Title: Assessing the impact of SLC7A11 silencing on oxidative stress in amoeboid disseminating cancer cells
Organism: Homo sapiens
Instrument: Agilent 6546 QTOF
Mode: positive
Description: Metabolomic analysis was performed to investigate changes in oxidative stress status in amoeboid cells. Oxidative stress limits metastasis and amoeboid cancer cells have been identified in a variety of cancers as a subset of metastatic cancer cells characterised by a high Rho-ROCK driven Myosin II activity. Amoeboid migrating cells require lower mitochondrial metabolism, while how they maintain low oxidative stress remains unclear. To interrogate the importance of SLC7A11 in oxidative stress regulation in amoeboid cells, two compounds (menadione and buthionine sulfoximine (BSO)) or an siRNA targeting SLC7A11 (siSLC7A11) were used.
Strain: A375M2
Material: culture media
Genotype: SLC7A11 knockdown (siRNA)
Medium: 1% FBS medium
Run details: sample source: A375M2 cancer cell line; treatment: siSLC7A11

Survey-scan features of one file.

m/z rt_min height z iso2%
135.969 8.73 3.7e4 - -
353.979 8.73 3.6e4 1 -
356.011 8.73 3.5e4 1 20
164.000 8.73 2.0e4 - -
181.074 8.73 2.0e4 - -
166.016 8.73 1.9e4 - -
140.069 8.73 1.8e4 - -
120.011 8.73 1.3e4 - -
152.037 8.73 1.0e4 - -
358.002 8.73 9.7e3 - -
742.970 8.73 9.5e3 - -
547.952 8.73 8.4e3 - -
198.059 8.73 8.3e3 - -
338.001 8.73 7.1e3 - -
678.046 8.73 6.6e3 - -
569.926 8.73 6.2e3 - -
136.005 8.73 6.2e3 - -
375.982 8.73 5.6e3 - -
410.166 8.74 2.1e4 1 -
771.096 8.74 1.4e4 1 -
614.023 8.74 1.2e4 1 -
246.024 8.74 1.1e4 - -
598.051 8.74 8.1e3 - -
634.071 8.74 7.7e3 - -
456.952 8.74 7.4e3 - -
442.143 8.74 7.0e3 - -
755.119 8.74 6.9e3 - -
110.974 8.74 6.3e3 - -
387.962 8.74 5.8e3 - -
384.137 8.76 3.6e4 1 18
249.059 8.76 3.1e4 1 -
541.209 8.76 2.0e4 1 27
122.070 8.76 1.9e4 - -
576.077 8.76 1.2e4 1 -
562.089 8.76 1.0e4 - -
416.087 8.76 9.7e3 - -
297.140 8.76 6.3e3 - -
156.011 8.76 5.8e3 - -
116.061 8.78 3.9e4 - -
170.067 8.78 3.2e4 1 16
557.187 8.78 1.7e4 1 -
604.203 8.78 9.4e3 1 -
100.027 8.78 8.9e3 - -
440.985 8.78 8.9e3 - -
588.226 8.78 8.4e3 1 -
831.513 8.78 6.6e3 1 -
114.033 8.78 6.1e3 - -
374.913 8.78 6.1e3 - -
129.056 8.78 5.8e3 - -
425.021 8.78 5.7e3 - -
141.056 8.79 4.2e4 - -
198.951 8.79 3.1e4 - -
105.069 8.79 2.9e4 1 -
447.131 8.79 2.6e4 1 -
651.219 8.79 1.9e4 1 -
431.165 8.79 1.9e4 1 -
243.050 8.79 1.8e4 1 -
623.092 8.79 1.7e4 1 -
147.070 8.79 1.6e4 - -
678.174 8.79 1.5e4 1 -
594.967 8.79 1.5e4 1 -
431.106 8.79 1.4e4 1 -
409.124 8.79 1.2e4 - -
635.242 8.79 1.2e4 1 31
160.083 8.79 1.1e4 - -
206.108 8.79 1.1e4 - -
119.074 8.79 1.1e4 - -
1031.270 8.79 1.0e4 1 39
104.048 8.79 9.7e3 - -
321.578 8.79 9.4e3 2 -
102.045 8.79 9.4e3 - -
122.035 8.79 9.0e3 - -
155.059 8.79 7.2e3 - -
645.073 8.79 7.0e3 - -
403.028 8.79 6.4e3 - -
101.038 8.79 6.3e3 - -
607.116 8.79 6.3e3 - -
849.157 8.79 6.0e3 1 -
140.048 8.81 2.4e4 - -
105.044 8.81 1.9e4 - -
145.091 8.81 1.3e4 - -
114.045 8.81 1.0e4 - -
157.074 8.81 8.4e3 - -
106.064 8.81 8.2e3 - -
419.004 8.83 3.4e4 1 -
243.041 8.83 3.0e4 1 -
385.314 8.83 7.1e3 - -
295.127 8.83 6.8e3 - -
958.393 8.84 1.2e4 2 -
283.124 8.84 1.1e4 - -
788.398 8.84 9.3e3 1 -
969.385 8.84 7.4e3 2 -
959.391 8.84 6.6e3 2 -
261.142 8.86 2.9e4 1 17
360.163 8.86 2.5e4 1 -
443.319 8.86 1.5e4 - -
394.703 8.86 1.5e4 2 -
428.150 8.86 1.2e4 1 -
244.115 8.86 1.2e4 - -
419.225 8.86 1.1e4 - -
405.125 8.86 8.8e3 - -
510.191 8.86 6.5e3 - -
327.034 8.88 1.3e4 - -
319.133 8.88 1.2e4 - -
130.049 8.88 9.0e3 - -
197.988 8.88 7.8e3 - -
502.995 8.88 7.4e3 - -
457.088 8.88 6.8e3 - -
311.069 8.89 2.7e4 1 -
289.087 8.89 1.6e4 - -
198.111 8.89 8.9e3 - -
324.129 8.89 8.6e3 - -
420.184 8.89 6.1e3 - -
316.209 8.91 2.8e4 1 -
213.121 8.91 2.5e4 - -
209.126 8.91 1.1e4 - -
357.069 8.91 1.1e4 - -
141.065 8.94 3.6e4 - -
144.101 8.94 3.4e4 - -
793.323 8.94 2.9e4 1 -
126.061 8.94 2.7e4 - -
545.185 8.94 1.8e4 - -
529.212 8.94 1.7e4 1 -
169.096 8.94 1.6e4 - -
155.080 8.94 1.6e4 - -
311.106 8.94 1.5e4 1 22
179.116 8.94 1.5e4 - -
507.227 8.94 1.5e4 1 36
809.291 8.94 1.3e4 - -
441.063 8.94 1.3e4 1 47
699.165 8.94 1.3e4 1 -
450.154 8.94 1.3e4 1 -
787.309 8.94 1.3e4 - -
494.988 8.94 1.2e4 - -
162.049 8.94 1.2e4 - -
721.144 8.94 1.2e4 1 -
352.145 8.94 1.1e4 - -
765.328 8.94 1.1e4 - -
633.002 8.94 1.1e4 - -
303.069 8.94 1.0e4 - -
267.063 8.94 9.9e3 - -
716.210 8.94 8.6e3 - -
115.085 8.94 8.4e3 - -
654.985 8.94 8.4e3 - -
152.069 8.94 8.3e3 - -
197.362 8.94 8.1e3 - -
743.128 8.94 8.0e3 - -
100.075 8.94 7.2e3 - -
443.052 8.94 7.2e3 - -
244.146 8.94 6.8e3 - -
463.046 8.94 6.5e3 - -
125.069 8.94 6.3e3 - -
197.378 8.94 6.2e3 - -
737.111 8.94 6.0e3 - -
124.074 8.96 3.7e4 1 -
479.022 8.96 2.7e4 1 -
815.308 8.96 1.5e4 - -
101.070 8.96 1.5e4 - -
110.059 8.96 1.3e4 - -
113.070 8.96 1.3e4 - -
128.069 8.96 1.2e4 - -
501.004 8.96 9.8e3 - -
225.121 8.96 8.9e3 - -
349.066 8.96 8.0e3 - -
108.080 8.96 7.9e3 - -
327.083 8.96 7.2e3 - -
485.038 8.96 6.6e3 - -
566.839 8.96 5.7e3 - -
158.095 8.99 6.4e3 - -
193.093 8.99 6.1e3 - -
211.142 9.01 3.2e4 - -
444.184 9.01 1.8e4 1 -
198.939 9.01 1.5e4 - -
171.111 9.01 1.0e4 - -
497.188 9.01 7.4e3 1 -
486.636 9.01 5.9e3 - -
308.191 9.01 5.7e3 - -
122.070 9.03 1.2e4 - -
123.078 9.03 9.3e3 - -
680.189 9.03 7.7e3 - -
258.880 9.03 7.2e3 - -
298.164 9.03 6.2e3 - -
236.898 9.04 3.4e4 - -
390.879 9.04 2.6e4 - -
176.970 9.04 2.3e4 - -
428.826 9.04 1.7e4 - -
118.926 9.04 6.3e3 - -
327.198 9.04 5.8e3 - -
464.170 9.04 5.6e3 - -
412.859 9.06 1.5e4 - -
164.985 9.06 1.1e4 - -
434.841 9.06 1.0e4 - -
218.888 9.06 8.0e3 - -
374.902 9.06 7.7e3 - -
246.932 9.06 7.5e3 - -
365.154 9.06 6.8e3 - -
282.891 9.06 5.7e3 - -
102.925 9.08 2.7e4 - -
116.940 9.08 2.5e4 - -
694.860 9.08 1.5e4 2 -
